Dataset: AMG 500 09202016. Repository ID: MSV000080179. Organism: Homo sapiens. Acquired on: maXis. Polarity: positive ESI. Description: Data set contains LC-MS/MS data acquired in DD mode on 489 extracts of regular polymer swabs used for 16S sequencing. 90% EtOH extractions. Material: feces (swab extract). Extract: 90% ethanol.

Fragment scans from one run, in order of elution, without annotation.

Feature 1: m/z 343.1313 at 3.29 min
strong (>30%): 343.130
medium (5-30%): 318.177 240.233 81.071
weak (<5%): 341.187 322.114 271.327 255.115 249.224 241.235 240.182 239.168 229.756 139.108 121.099 109.097 91.054 79.056

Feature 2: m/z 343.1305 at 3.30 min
strong (>30%): 343.133
medium (5-30%): 256.112 240.233 92.058
weak (<5%): 341.263 341.026 340.793 300.165 292.120 287.148 241.236 237.163 222.182 201.151 163.107 151.141 137.058 95.018

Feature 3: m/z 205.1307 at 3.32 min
strong (>30%): 205.133 178.120
medium (5-30%): 164.139

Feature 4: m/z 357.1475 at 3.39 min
strong (>30%): 357.148
medium (5-30%): 355.248
weak (<5%): 353.377 330.126 329.169 237.182 201.024 193.077 155.073 149.117 128.056 123.112 109.109 96.993

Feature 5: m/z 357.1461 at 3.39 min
strong (>30%): 357.147
medium (5-30%): 355.255 332.200 332.161 319.830 314.190 277.256
weak (<5%): 343.203 334.198 323.064 315.171 229.191 185.031 174.007 159.114 125.093 105.072 77.041

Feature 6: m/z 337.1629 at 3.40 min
strong (>30%): 337.165 277.145
medium (5-30%): 335.222 335.186 327.188 288.909 283.218 277.116 217.125 197.025 141.070 136.081 121.098 115.060 98.065
weak (<5%): 315.177

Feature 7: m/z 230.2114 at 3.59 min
strong (>30%): 230.213 202.214
medium (5-30%): 212.194 203.216 184.207 163.965 153.097 147.965 123.078 96.978
weak (<5%): 211.850

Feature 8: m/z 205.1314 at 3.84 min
strong (>30%): 205.129
medium (5-30%): 193.061 178.122 160.115
weak (<5%): 92.056

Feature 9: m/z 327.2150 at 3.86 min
strong (>30%): 327.211
medium (5-30%): 325.153 285.285 285.192 279.908 263.905 257.089 205.168 189.165 177.109 169.028 115.005 111.044 108.089
weak (<5%): 252.093

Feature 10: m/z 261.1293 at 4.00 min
strong (>30%): 261.133 244.168 229.145
medium (5-30%): 245.168 225.175 221.146 214.125 204.136 173.082 172.076 146.098 145.104 145.066 131.082 128.062
weak (<5%): 161.137

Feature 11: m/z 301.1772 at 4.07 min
strong (>30%): 301.178
medium (5-30%): 299.062 297.102 282.277 253.254 253.066 243.090 211.209 190.141 189.064 149.118 121.105 107.084 81.071
weak (<5%): 270.073 269.840

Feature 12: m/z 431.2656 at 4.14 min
strong (>30%): 431.263
medium (5-30%): 428.755 227.201 133.086 89.059
weak (<5%): 429.261 228.203 177.113 163.029

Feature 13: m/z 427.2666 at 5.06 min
strong (>30%): 427.267
medium (5-30%): 425.214
weak (<5%): 365.201

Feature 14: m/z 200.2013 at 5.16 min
strong (>30%): 200.198
medium (5-30%): 195.677 148.954 83.087

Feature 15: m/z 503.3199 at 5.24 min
strong (>30%): 503.320
medium (5-30%): 283.265
weak (<5%): 501.794 501.361 501.289 500.811 500.308 484.949 321.271 284.253 261.257 219.239 196.162 146.109 133.084 89.060 87.042 79.056

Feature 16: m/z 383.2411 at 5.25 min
strong (>30%): 383.241
medium (5-30%): 381.261
weak (<5%): 381.422 381.197 380.287 366.796 336.329 321.235 300.119 299.366 269.122 196.113 89.061

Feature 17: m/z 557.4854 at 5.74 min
strong (>30%): 557.486
medium (5-30%): 319.206
weak (<5%): 555.975 555.524 555.474 554.976 554.469 513.453 500.470 499.469 321.201 320.213 312.354 311.358 301.201 275.171 95.106 89.080

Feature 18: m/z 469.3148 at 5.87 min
strong (>30%): 469.315
weak (<5%): 467.285 466.298 463.712 412.306 411.320 325.286 312.295 311.293 303.142 289.294 231.089 174.091 142.992 118.088

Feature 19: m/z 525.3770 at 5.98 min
strong (>30%): 525.375
medium (5-30%): 523.329
weak (<5%): 522.815 467.189 381.298 289.289 277.219 269.199 252.168 243.120 174.140 156.079 142.029 133.097 121.097 116.982 81.071 79.058

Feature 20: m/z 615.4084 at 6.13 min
strong (>30%): 615.409
weak (<5%): 613.421 612.920 612.417 601.908 586.713 569.398 499.722 373.346 359.172 283.261 256.164 227.141 174.130 125.092 102.068 101.098 80.057

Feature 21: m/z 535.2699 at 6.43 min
strong (>30%): 535.269
medium (5-30%): 476.256 461.241 448.255 447.221 433.234 419.217 418.213 404.196 403.190 311.294
weak (<5%): 520.245 507.280 432.231 432.195 420.224 417.208 417.174

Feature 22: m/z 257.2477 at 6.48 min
strong (>30%): 257.250 135.099 103.073
medium (5-30%): 201.185 195.176 173.158 159.139 139.113 136.116 123.112 121.104 97.103 89.057 85.096 75.041

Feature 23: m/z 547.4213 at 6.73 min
strong (>30%): 227.201 171.139
medium (5-30%): 228.202 172.141

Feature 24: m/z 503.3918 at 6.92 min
strong (>30%): 227.200 171.138
medium (5-30%): 228.198 172.144

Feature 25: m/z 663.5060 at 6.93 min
strong (>30%): 227.201 199.169
medium (5-30%): 228.204 200.173
weak (<5%): 171.138

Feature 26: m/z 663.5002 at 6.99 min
strong (>30%): 255.232 171.137
medium (5-30%): 256.237 227.199 172.143

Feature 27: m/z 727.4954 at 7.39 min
strong (>30%): 727.499
medium (5-30%): 501.308
weak (<5%): 725.550 724.585 724.527 529.336 502.310 457.281 414.260 413.252 369.227 319.134 227.204 175.132 149.131 95.083 81.069 81.036

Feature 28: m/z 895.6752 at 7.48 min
strong (>30%): 283.264 255.232 227.201 199.169
medium (5-30%): 284.264 256.236 228.204 220.177 219.174

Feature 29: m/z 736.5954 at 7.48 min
strong (>30%): 736.594 227.201
medium (5-30%): 733.485
weak (<5%): 734.545 733.569 357.280 312.300 311.296 199.168 171.135 156.104 143.108 99.083

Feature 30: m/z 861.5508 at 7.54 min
strong (>30%): 637.298 528.304 527.302 471.236 415.172 163.111
medium (5-30%): 858.567 857.555 731.417 675.346 619.288 582.239 581.240 472.242 416.175 227.203 219.173 149.061

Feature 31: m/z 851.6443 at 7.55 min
strong (>30%): 255.232 227.200
medium (5-30%): 256.236 228.203

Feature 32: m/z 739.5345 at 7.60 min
strong (>30%): 739.532
weak (<5%): 737.513 595.406 501.465 495.362 458.302 457.285 359.286 310.285 191.770 191.109 161.132 156.099 121.098 117.093 115.081 81.072 77.057

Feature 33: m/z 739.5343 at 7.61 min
strong (>30%): 739.533
weak (<5%): 499.434 359.274 313.204 310.280 299.060 292.127 291.241 289.252 283.119 227.200 170.115 158.111 151.148 134.094 125.100 117.089 109.058

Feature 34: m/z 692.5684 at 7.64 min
strong (>30%): 692.566 227.201
medium (5-30%): 689.440 676.651 552.539 518.563 414.293 311.294 283.264 282.277 279.130 275.282 252.144 228.201 199.167 83.090 79.055
weak (<5%): 255.237

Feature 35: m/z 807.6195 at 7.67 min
strong (>30%): 255.232 227.201
medium (5-30%): 256.235 228.204

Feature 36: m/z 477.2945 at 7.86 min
strong (>30%): 365.163 98.984
medium (5-30%): 421.228 366.166 309.098 267.176 254.046 253.040 251.046 152.064 148.120 147.115 116.997

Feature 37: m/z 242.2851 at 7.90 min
strong (>30%): 242.285
medium (5-30%): 197.119 179.103

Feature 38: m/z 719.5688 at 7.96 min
strong (>30%): 255.232 227.201
medium (5-30%): 256.235 228.204

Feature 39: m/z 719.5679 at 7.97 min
strong (>30%): 255.232 227.201
medium (5-30%): 256.235 228.204

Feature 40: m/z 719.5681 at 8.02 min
strong (>30%): 283.263 255.232 227.201 199.169
medium (5-30%): 311.295 308.155 284.269 256.236 228.204 200.170 171.137
weak (<5%): 312.302 257.233

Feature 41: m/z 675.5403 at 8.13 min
strong (>30%): 255.231 227.200
medium (5-30%): 283.263 256.234 228.204 199.169

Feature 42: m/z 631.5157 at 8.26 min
strong (>30%): 255.231 227.200
medium (5-30%): 256.233 228.203

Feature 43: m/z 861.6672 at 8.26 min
strong (>30%): 858.634 857.630 309.278 227.200
medium (5-30%): 859.637 310.284 228.203

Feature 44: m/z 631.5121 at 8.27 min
strong (>30%): 255.231 227.200
medium (5-30%): 283.264 256.236 228.202

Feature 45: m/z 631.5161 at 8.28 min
strong (>30%): 255.232 227.200
medium (5-30%): 256.236 228.202

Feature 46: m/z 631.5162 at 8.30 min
strong (>30%): 255.231 227.200
medium (5-30%): 283.262 256.235 228.203

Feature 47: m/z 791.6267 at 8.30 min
strong (>30%): 283.263 255.232 227.200
medium (5-30%): 312.299 311.294 284.267 256.235 228.204

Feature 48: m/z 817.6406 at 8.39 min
strong (>30%): 814.611 813.607 309.278 227.200
medium (5-30%): 815.614 310.286 228.205
weak (<5%): 311.293

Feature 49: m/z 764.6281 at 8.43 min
strong (>30%): 764.624 283.262 255.232 227.200
medium (5-30%): 284.265 256.235 228.203

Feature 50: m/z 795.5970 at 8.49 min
strong (>30%): 795.596
medium (5-30%): 793.658 792.656
weak (<5%): 595.418 513.340 310.285 309.278 283.260 255.230 228.202 227.201

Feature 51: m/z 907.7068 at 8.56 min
strong (>30%): 311.294 283.264 255.231 227.200
medium (5-30%): 312.297 284.265 256.234 228.205

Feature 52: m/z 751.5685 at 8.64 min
strong (>30%): 751.570
medium (5-30%): 749.635 748.629
weak (<5%): 748.520 552.397 469.315 284.267 283.265 255.234 228.206 227.204

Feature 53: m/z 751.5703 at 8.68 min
strong (>30%): 751.570
weak (<5%): 749.637 749.561 748.630 748.504 747.540 747.484 737.617 363.167 311.302 283.262 282.297 229.209 228.204 227.200 221.233 215.992 147.116

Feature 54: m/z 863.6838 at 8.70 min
strong (>30%): 311.295 283.264 255.232 227.200
medium (5-30%): 312.297 284.266 256.238 228.202

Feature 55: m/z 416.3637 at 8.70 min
strong (>30%): 416.366 151.075
medium (5-30%): 191.105 177.091 152.080 150.068
weak (<5%): 414.396 219.138

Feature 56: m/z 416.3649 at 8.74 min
strong (>30%): 416.365 151.075
medium (5-30%): 205.121 191.107 177.091 152.079
weak (<5%): 219.137 150.065 149.097 123.081

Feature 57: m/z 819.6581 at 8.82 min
strong (>30%): 311.295 283.263 255.232 227.200
medium (5-30%): 312.299 284.266 256.236 228.205

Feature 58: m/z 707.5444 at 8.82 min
strong (>30%): 707.543
weak (<5%): 705.604 705.552 704.573 592.421 462.288 322.164 310.279 304.158 276.160 227.197

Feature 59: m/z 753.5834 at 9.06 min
strong (>30%): 753.587
weak (<5%): 751.715 751.622 751.493 750.630 749.622 694.598 284.266 119.089 105.073

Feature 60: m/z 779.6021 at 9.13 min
strong (>30%): 779.603
medium (5-30%): 777.664 776.661
weak (<5%): 777.557 776.883 693.995 674.464 515.355 459.061 313.269 311.295 305.035 284.275 283.270 256.233 255.231 242.940 116.105

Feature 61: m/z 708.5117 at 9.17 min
strong (>30%): 664.457 663.453 495.267
medium (5-30%): 708.515 665.457 608.395 607.390 552.330 551.333 496.268 440.205 439.205 383.139 328.088 327.079 252.051 251.047

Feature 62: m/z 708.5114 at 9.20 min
strong (>30%): 663.456 495.267 439.206 327.078
medium (5-30%): 708.506 665.459 664.457 608.396 607.389 552.330 551.328 497.269 496.271 440.208 383.141 328.082 251.047

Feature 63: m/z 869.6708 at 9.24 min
strong (>30%): 869.671
weak (<5%): 866.713 866.647 865.724 865.643 614.424 613.431 312.302 284.267 283.261

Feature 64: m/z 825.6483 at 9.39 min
strong (>30%): 825.645
weak (<5%): 823.545 822.674 821.718 821.688 821.597 569.429 284.264 283.261

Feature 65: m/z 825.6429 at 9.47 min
strong (>30%): 825.644
weak (<5%): 821.700 569.398 284.267 283.262

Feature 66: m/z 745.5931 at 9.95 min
strong (>30%): 745.597
weak (<5%): 744.049 743.538 719.485 673.640 660.103 602.448 570.825 549.285 546.368 463.343 376.177 332.245 311.296 309.291 274.193 99.113 87.047

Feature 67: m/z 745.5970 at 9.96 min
strong (>30%): 745.597
weak (<5%): 744.046 743.666 743.551 743.187 599.328 312.300 311.297 309.285 227.202 200.201 175.130 173.154 119.091 117.092 87.044 81.032

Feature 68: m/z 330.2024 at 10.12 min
strong (>30%): 207.122 166.097 165.112 124.085
medium (5-30%): 309.887 264.887 212.077 208.127 200.128 190.100 182.912 174.065 139.003 133.875 127.064 84.046 83.061 79.052

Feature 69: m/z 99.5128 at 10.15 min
strong (>30%): 97.010
medium (5-30%): 98.007 97.093 94.943 88.003 74.936

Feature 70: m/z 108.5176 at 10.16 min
strong (>30%): 99.011 97.009 88.007 85.010
medium (5-30%): 74.937

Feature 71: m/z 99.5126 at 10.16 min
strong (>30%): 97.010
medium (5-30%): 98.008 88.003 74.936
weak (<5%): 89.001 87.002

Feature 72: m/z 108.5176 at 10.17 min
strong (>30%): 106.015 98.011 97.007
medium (5-30%): 97.116 96.011 94.013

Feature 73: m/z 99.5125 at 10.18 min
strong (>30%): 97.010 88.005
medium (5-30%): 98.008 92.950 87.006 78.999 74.939
weak (<5%): 89.001

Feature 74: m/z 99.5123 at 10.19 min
strong (>30%): 97.009
medium (5-30%): 98.008 96.009 88.004 87.005 78.999 74.938
weak (<5%): 92.943 90.950
